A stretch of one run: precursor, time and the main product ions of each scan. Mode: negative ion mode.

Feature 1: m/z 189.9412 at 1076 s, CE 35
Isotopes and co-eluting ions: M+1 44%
strong (>30%): 189.941 56.994
medium (5-30%): 115.967 114.963 59.984 60.987
weak (<5%): 99.041

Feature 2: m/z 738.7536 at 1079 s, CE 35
strong (>30%): 188.938 612.785 400.866 206.949 649.059 56.994

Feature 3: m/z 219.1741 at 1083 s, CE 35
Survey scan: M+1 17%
strong (>30%): 219.174
weak (<5%): 219.086 219.130 219.250

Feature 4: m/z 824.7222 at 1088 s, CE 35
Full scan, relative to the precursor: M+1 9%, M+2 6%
strong (>30%): 612.794 506.830
medium (5-30%): 718.754 400.867 188.938
weak (<5%): 68.090 312.914 665.771

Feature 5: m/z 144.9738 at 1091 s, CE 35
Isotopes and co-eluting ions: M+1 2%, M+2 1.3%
strong (>30%): 56.994
medium (5-30%): 100.984 60.992

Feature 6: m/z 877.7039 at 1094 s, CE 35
strong (>30%): 188.938 400.865 718.765 276.830 614.040 855.430 130.169 280.163
medium (5-30%): 136.892

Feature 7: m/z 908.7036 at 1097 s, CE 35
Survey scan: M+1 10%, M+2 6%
strong (>30%): 718.759 612.793 824.727
medium (5-30%): 400.866 188.938 506.827 658.005 771.732 405.351 206.949 580.106 306.750
weak (<5%): 90.858

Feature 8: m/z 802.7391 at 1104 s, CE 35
strong (>30%): 612.793 188.938
medium (5-30%): 506.828 718.754 400.866 206.949 166.053 294.901 56.994 665.771

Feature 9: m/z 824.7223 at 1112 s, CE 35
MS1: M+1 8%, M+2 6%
strong (>30%): 612.794 506.828
medium (5-30%): 718.762 400.867 294.903
weak (<5%): 284.284 188.938 784.884 149.022 467.079

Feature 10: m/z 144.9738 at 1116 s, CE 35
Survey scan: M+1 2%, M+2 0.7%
strong (>30%): 56.994
medium (5-30%): 100.984 60.992

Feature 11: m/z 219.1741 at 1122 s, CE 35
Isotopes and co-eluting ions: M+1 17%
strong (>30%): 219.174
weak (<5%): 60.992

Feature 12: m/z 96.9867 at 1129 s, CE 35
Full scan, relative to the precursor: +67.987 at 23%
strong (>30%): 56.994 78.957
medium (5-30%): 78.965 60.992

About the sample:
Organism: Mus musculus
Mass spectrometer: Thermo Q Exactive Orbitrap
Run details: time: embryonic day 10; treatment: 13C-glucose infusion of dam for 3 hours; genotype: Akita diabetic dam; health: diabetic pregnancy (hyperglycemic); material: fetal heart
Project: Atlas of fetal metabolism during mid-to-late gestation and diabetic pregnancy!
